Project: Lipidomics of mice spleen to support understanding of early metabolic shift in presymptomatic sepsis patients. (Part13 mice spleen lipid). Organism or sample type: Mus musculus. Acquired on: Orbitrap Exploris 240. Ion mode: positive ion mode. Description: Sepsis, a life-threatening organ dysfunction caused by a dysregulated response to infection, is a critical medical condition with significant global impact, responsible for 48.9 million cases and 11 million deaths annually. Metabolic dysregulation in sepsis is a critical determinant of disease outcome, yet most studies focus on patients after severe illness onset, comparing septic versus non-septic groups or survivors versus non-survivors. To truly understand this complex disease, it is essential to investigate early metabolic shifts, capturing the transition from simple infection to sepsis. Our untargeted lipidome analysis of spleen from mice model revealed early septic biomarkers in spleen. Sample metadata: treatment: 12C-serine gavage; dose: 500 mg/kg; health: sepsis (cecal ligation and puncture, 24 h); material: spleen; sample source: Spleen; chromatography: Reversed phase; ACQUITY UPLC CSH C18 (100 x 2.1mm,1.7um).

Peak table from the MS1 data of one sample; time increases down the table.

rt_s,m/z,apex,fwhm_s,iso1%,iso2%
806,1254.279,8.1e5,14,47,-
806,800.268,6.2e5,3,71,60
806,1066.792,4.1e5,5,-,-
806,670.222,3.9e5,3,-,-
806,1300.209,3.5e5,5,-,-
806,1055.384,3.0e5,6,-,-
806,1314.721,2.9e5,5,-,-
806,1314.970,2.5e5,4,-,-
807,665.491,2.0e6,4,43,-
807,627.535,1.5e6,3,41,-
807,672.591,7.0e5,4,61,-
807,686.610,4.6e5,3,48,-
807,817.193,4.1e5,3,-,-
807,1031.965,3.3e5,7,-,-
807,609.525,3.0e5,3,-,-
807,882.324,2.7e5,5,-,-
807,1225.327,2.7e5,6,65,-
807,1043.976,2.3e5,6,-,-
807,866.664,1.9e6,5,54,14
807,783.730,3.2e5,4,-,-
807,775.437,2.8e5,3,-,-
807,1043.574,2.6e5,6,-,-
807,1055.585,2.5e5,5,-,-
807,767.288,2.5e5,5,-,-
807,1079.002,2.2e5,5,-,-
808,774.637,2.2e6,8,48,11
808,969.303,6.6e5,3,86,42
808,1134.786,6.3e5,4,69,-
808,911.513,3.6e5,4,-,-
808,901.672,3.4e5,5,-,-
808,1078.199,3.1e5,3,-,-
808,843.797,2.8e5,6,-,-
808,1078.601,2.7e5,3,-,-
808,1358.502,2.7e5,3,-,-
808,1055.183,2.3e5,6,-,-
808,1329.229,2.2e5,5,-,-
809,1101.614,4.1e5,5,-,-
809,622.614,3.8e5,8,54,-
809,784.016,3.1e5,4,-,-
809,1101.818,3.0e5,4,-,-
809,712.624,2.8e5,3,-,-
809,1113.425,2.7e5,3,-,-
809,921.185,2.5e5,4,-,-
809,1387.273,2.3e5,3,-,-
809,670.577,2.2e6,4,48,-
809,675.533,1.7e6,4,45,-
809,691.507,9.6e5,4,44,-
809,653.551,7.4e5,4,46,-
809,1078.400,4.2e5,5,-,-
809,1125.034,3.7e5,5,-,-
809,940.701,3.5e5,4,-,-
809,1090.409,3.1e5,4,-,-
809,698.609,2.9e5,3,-,-
809,767.434,2.8e5,5,-,-
809,921.352,2.5e5,5,-,-
809,682.488,2.4e5,11,-,-
809,1102.017,2.3e5,4,-,-
810,990.183,2.3e6,4,98,72
810,1005.167,2.3e6,4,84,87
810,989.189,2.2e6,4,-,-
810,967.212,1.5e6,4,78,94
810,1118.223,6.6e5,5,98,-
810,1011.251,4.6e5,5,-,-
810,1175.283,4.2e5,5,-,-
810,1025.263,4.2e5,4,-,-
810,1140.208,3.9e5,3,80,63
810,718.611,3.8e5,6,-,-
810,1124.835,3.4e5,3,-,-
810,1157.184,3.1e5,3,-,-
810,580.567,2.9e5,3,-,-
810,1155.184,2.9e5,5,88,-
810,1148.251,2.7e5,5,-,-
810,476.307,2.5e5,7,-,-
810,792.306,2.5e5,5,-,-
810,1174.286,2.5e5,5,-,-
810,344.228,2.2e5,9,-,-
810,1401.293,2.2e5,4,-,-
810,1176.290,8.8e5,5,81,79
810,1120.222,7.6e5,5,78,37
810,1084.344,5.0e5,3,93,85
810,950.205,4.7e5,6,-,-
810,1136.642,3.1e5,3,-,-
810,1010.248,3.1e5,3,-,-
810,969.728,3.0e5,3,-,-
810,1160.263,2.9e5,4,-,-
811,850.669,1.7e6,6,54,16
811,851.269,3.1e5,6,-,-
811,1148.451,3.0e5,3,-,-
811,802.249,2.6e5,3,-,-
811,800.314,2.6e5,4,-,-
812,824.653,2.2e6,5,54,-
812,782.607,2.0e6,4,46,13
812,862.288,1.4e6,3,80,70
812,548.504,1.3e6,6,43,-
812,998.291,9.3e5,3,72,77
812,1207.797,2.6e5,3,-,-
812,1171.667,2.5e5,3,-,-
812,1340.335,2.2e5,6,-,-
812,952.302,2.7e6,3,84,78
812,981.334,1.5e6,3,88,46
812,980.333,1.5e6,3,-,-
812,817.193,1.4e6,4,69,65
812,947.199,7.6e5,3,55,-
812,946.201,7.5e5,3,-,-
812,945.200,7.1e5,3,-,-
812,930.223,6.1e5,3,-,-
812,931.221,6.0e5,3,-,-
812,569.434,4.7e5,5,-,-
812,929.221,4.6e5,3,-,-
812,1284.275,4.0e5,5,93,88
812,684.203,2.9e5,14,-,-
812,618.546,2.6e5,3,-,-
812,283.175,2.6e5,10,-,-
813,1388.191,6.0e5,3,77,-
813,300.145,4.7e5,21,-,-
813,753.562,4.4e5,3,-,-
813,288.922,4.2e5,16,-,-
813,1387.192,3.9e5,3,-,-
813,796.665,3.2e5,3,-,-
813,685.204,2.7e5,12,-,-
813,239.149,2.3e5,7,-,-
813,520.332,2.1e5,4,-,-
814,908.277,1.2e6,3,74,-
814,1059.257,1.1e6,6,96,66
814,1058.256,1.0e6,5,-,-
814,760.585,3.4e5,6,-,-
814,702.414,3.1e5,10,-,-
814,484.384,2.3e5,11,-,-
814,716.438,2.3e5,8,-,-
814,760.463,2.3e5,9,-,-
814,625.237,2.1e5,7,-,-
814,1008.356,2.1e6,3,91,76
814,1015.265,2.1e6,3,-,-
814,1007.344,1.2e6,3,-,-
814,709.515,1.1e6,68,-,-
814,685.436,9.2e5,22,-,-
814,665.492,4.9e5,3,-,-
814,1114.320,4.9e5,3,97,-
814,756.592,4.1e5,3,-,-
814,978.761,2.6e5,14,-,-
814,610.184,2.4e5,10,-,-
815,1038.320,2.3e6,3,82,-
815,990.242,8.7e5,3,-,-
816,876.685,2.3e6,4,71,-
816,892.297,2.3e6,3,77,77
816,889.232,7.2e5,7,76,-
816,826.668,1.9e6,5,41,-
816,836.167,1.6e6,4,-,-
816,1372.363,1.2e6,3,-,-
816,897.636,1.1e6,5,-,-
816,972.733,9.3e5,4,-,-
816,802.572,8.2e5,3,-,-
816,227.452,8.1e5,5,-,-
816,429.089,8.0e5,4,-,-
816,912.600,6.4e5,5,-,-
816,223.064,4.9e5,7,-,-
817,1187.353,2.6e6,4,-,-
817,806.606,2.4e6,4,60,-
817,355.070,2.0e6,5,37,26
817,299.062,1.9e6,4,-,-
817,1173.339,1.7e6,4,-,-
817,1112.292,1.7e6,3,-,-
817,903.653,1.5e6,5,-,-
817,285.010,1.4e6,4,-,-
817,268.978,1.2e6,5,-,-
817,426.320,1.2e6,4,-,-
817,286.827,8.9e5,3,-,-
817,287.086,8.8e5,3,-,-
817,286.836,8.7e5,3,-,-
817,286.586,8.4e5,3,-,-
817,832.660,7.7e5,3,102,-
817,1371.364,7.5e5,5,-,-
817,227.448,6.7e5,6,-,-
817,286.577,6.4e5,3,-,-
818,1251.284,2.0e6,13,-,-
818,1253.282,1.3e6,14,-,-
818,696.240,7.0e5,3,-,-
818,1196.220,2.6e6,30,-,-
818,800.653,1.4e6,7,74,-
818,1250.283,1.3e6,35,-,-
819,980.333,1.8e6,3,-,-
819,817.194,9.8e5,3,-,-
819,953.302,9.1e5,3,76,-
819,1198.220,8.0e5,5,-,-
819,1118.225,7.8e5,3,89,98
820,814.285,2.7e6,3,83,63
820,693.564,2.1e6,3,-,-
820,1162.281,1.1e6,3,76,80
820,952.302,9.1e5,4,-,-
820,1298.346,6.5e5,5,81,-
820,732.590,5.5e5,3,-,-
820,603.535,5.3e5,3,-,-
820,569.513,5.1e5,3,-,-
820,1166.285,5.0e5,3,-,-
820,1296.344,4.9e5,4,-,-
820,468.389,3.0e5,16,-,-
820,313.274,8.4e5,3,-,-
820,1177.288,7.2e5,5,80,58
820,659.484,6.0e5,3,61,-
820,628.588,5.9e5,3,-,-
